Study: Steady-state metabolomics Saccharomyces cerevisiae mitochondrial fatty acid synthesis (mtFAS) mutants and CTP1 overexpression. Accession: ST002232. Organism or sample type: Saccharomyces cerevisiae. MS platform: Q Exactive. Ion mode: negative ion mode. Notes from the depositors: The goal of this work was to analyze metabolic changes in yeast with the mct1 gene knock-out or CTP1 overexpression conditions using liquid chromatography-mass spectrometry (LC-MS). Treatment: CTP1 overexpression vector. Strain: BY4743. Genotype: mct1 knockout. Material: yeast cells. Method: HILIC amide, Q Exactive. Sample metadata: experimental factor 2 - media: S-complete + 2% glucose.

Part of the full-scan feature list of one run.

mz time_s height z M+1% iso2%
171.042 524 1.5e6 - - -
232.094 524 8.4e6 1 8 -
270.146 524 5.9e6 - - -
189.088 524 3.6e6 - - -
145.062 524 2.8e6 - - -
240.052 524 2.5e6 - - -
180.073 524 1.6e6 - - -
218.103 525 7.4e6 - - -
83.025 525 5.4e6 - - -
132.031 525 2.7e6 - - -
83.014 526 7.2e6 - - -
112.041 526 2.2e6 - - -
146.046 526 1.5e6 - - -
89.028 526 9.5e6 - - -
212.093 526 4.1e6 - - -
322.114 526 2.5e6 - - -
122.025 526 2.3e6 - - -
248.078 526 2.3e6 - - -
205.073 526 2.3e6 - - -
166.062 526 2.2e6 - - -
135.032 526 1.9e6 - - -
119.039 526 1.9e6 - - -
351.141 526 2.1e6 - - -
466.174 526 3.5e6 - - -
224.078 526 2.1e6 - - -
141.020 527 3.3e6 - - -
151.052 527 1.5e6 - - -
246.110 527 4.5e6 - - -
146.083 527 3.4e6 - - -
232.083 527 3.3e6 - - -
238.093 528 3.8e6 - - -
121.052 528 6.9e6 - - -
190.073 528 2.4e6 - - -
109.041 529 7.5e6 - - -
202.074 529 2.8e6 - - -
141.019 529 2.4e6 - - -
255.100 529 1.7e6 - - -
241.084 529 1.5e6 - - -
173.047 529 3.5e6 - - -
228.089 529 2.4e6 - - -
152.047 529 1.7e6 - - -
217.073 529 1.5e6 - - -
226.074 529 1.5e6 - - -
83.025 529 6.8e6 - - -
426.108 530 9.6e6 1 19 -
336.076 530 2.0e6 - - -
334.115 530 1.6e6 - - -
114.020 530 5.8e6 - - -
82.030 530 1.6e6 - - -
91.030 531 9.6e6 - - -
95.025 531 3.6e6 - - -
164.047 532 2.8e6 - - -
199.063 532 2.3e6 - - -
135.020 532 2.0e6 - - -
354.086 532 1.8e6 - - -
212.058 532 1.6e6 - - -
135.032 532 1.6e6 - - -
200.057 532 1.0e7 1 14 -
278.981 532 9.9e6 1 13 -
214.074 532 3.1e6 - - -
291.092 532 2.6e6 - - -
277.997 532 2.3e6 - - -
242.960 532 2.0e6 - - -
425.150 532 1.8e6 - - -
272.078 532 1.6e6 - - -
378.050 532 2.6e6 1 21 -
312.055 532 1.5e6 - - -
259.130 532 2.8e6 - - -
133.052 532 2.6e6 - - -
216.089 532 2.5e6 - - -
203.058 533 1.6e6 - - -
379.172 533 3.3e6 1 20 -
466.174 533 2.8e6 - - -
174.052 533 9.7e6 - - -
131.051 533 4.6e6 - - -
132.050 533 2.3e6 - - -
83.025 534 5.9e6 - - -
105.046 534 4.6e6 - - -
141.019 534 1.7e6 - - -
134.895 535 3.2e6 - - -
133.052 535 3.2e6 - - -
352.064 535 4.5e6 1 12 -
339.096 535 4.1e6 1 12 -
119.025 535 3.7e6 - - -
466.174 535 2.5e6 - - -
123.020 535 2.3e6 - - -
178.062 535 2.1e6 - - -
150.031 535 2.1e6 - - -
218.013 535 2.0e6 - - -
115.031 536 1.5e6 - - -
83.025 537 7.7e6 - - -
124.052 537 5.5e6 - - -
93.010 537 4.1e6 - - -
133.053 537 3.4e6 - - -
143.047 537 2.5e6 - - -
141.020 538 1.5e6 - - -
82.030 539 1.9e6 - - -
115.031 539 1.6e6 - - -
82.041 539 1.7e6 - - -
82.030 540 2.1e6 - - -
131.047 540 4.0e6 - - -
149.047 541 1.8e6 - - -
367.105 541 8.5e6 - - -
141.020 542 1.5e6 - - -
82.030 542 2.3e6 - - -
187.025 543 4.5e6 - - -
367.105 543 7.1e6 - - -
167.997 543 1.5e6 - - -
162.031 543 1.5e6 - - -
175.063 543 4.5e6 - - -
187.063 543 3.8e6 - - -
366.108 543 1.9e6 - - -
176.047 543 1.7e6 - - -
149.047 544 2.1e6 - - -
177.078 544 2.6e6 - - -
82.030 544 2.2e6 - - -
83.025 546 6.6e6 - - -
122.036 546 5.6e6 - - -
136.052 546 4.7e6 - - -
121.041 546 3.6e6 - - -
108.021 546 2.9e6 - - -
120.021 546 2.2e6 - - -
82.030 546 2.2e6 - - -
85.030 547 9.7e6 - - -
90.010 547 5.3e6 - - -
146.036 547 3.3e6 - - -
81.046 547 1.6e6 - - -
130.092 549 1.5e6 - - -
278.981 550 5.4e6 - - -
134.895 550 4.0e6 - - -
71.016 550 1.8e6 - - -
147.068 551 3.7e6 1 9 13
120.057 552 9.4e6 - - -
171.068 552 8.8e6 - - -
157.052 552 8.4e6 - - -
159.068 552 5.6e6 - - -
144.057 552 5.4e6 - - -
131.037 552 5.4e6 - - -
116.026 552 5.2e6 - - -
146.073 552 3.4e6 - - -
186.079 552 3.3e6 - - -
156.057 552 3.2e6 - - -
210.079 552 3.1e6 - - -
189.078 552 2.9e6 1 11 -
173.083 552 2.9e6 - - -
142.041 552 2.7e6 - - -
185.083 552 2.6e6 1 14 -
225.090 552 2.2e6 - - -
184.063 552 2.1e6 - - -
213.090 552 2.0e6 - - -
161.084 552 2.0e6 - - -
85.030 552 9.7e6 - - -
82.030 553 2.1e6 - - -
298.093 553 2.1e6 - - -
215.033 554 6.2e6 - - -
217.030 554 2.0e6 - - -
82.030 555 1.9e6 - - -
278.981 556 5.8e6 - - -
361.089 557 4.8e6 - - -
215.104 557 1.5e6 - - -
89.015 558 3.3e6 - - -
135.057 558 1.8e6 - - -
82.030 559 2.3e6 - - -
119.062 559 1.5e6 - - -
141.020 559 1.5e6 - - -
215.033 560 4.5e6 - - -
111.020 560 2.5e6 - - -
82.030 560 2.0e6 - - -
217.030 560 1.7e6 - - -
82.030 562 2.3e6 - - -
82.041 564 1.5e6 - - -
82.030 565 2.1e6 - - -
82.041 568 1.9e6 - - -
79.030 568 1.5e6 - - -
587.100 568 2.1e6 1 21 -
586.096 571 8.9e6 - - -
82.030 571 1.9e6 - - -
245.114 572 1.5e6 - - -
136.892 574 1.8e6 - - -
88.043 575 2.0e6 - - -
145.052 575 9.2e6 - - -
148.052 575 7.8e6 - - -
83.025 575 7.3e6 - - -
118.041 575 7.1e6 1 7 -
134.036 575 6.9e6 - - -
105.046 575 6.5e6 - - -
131.037 575 6.3e6 1 9 -
163.063 575 5.2e6 - - -
133.052 575 4.0e6 - - -
150.068 575 3.8e6 - - -
160.052 575 3.8e6 - - -
123.057 575 3.7e6 - - -
162.068 575 3.5e6 - - -
198.079 575 3.5e6 - - -
133.041 575 3.5e6 - - -
183.068 575 3.5e6 1 9 -
172.063 575 3.3e6 - - -
82.030 575 2.5e6 - - -
149.047 575 2.4e6 - - -
169.052 575 2.3e6 - - -
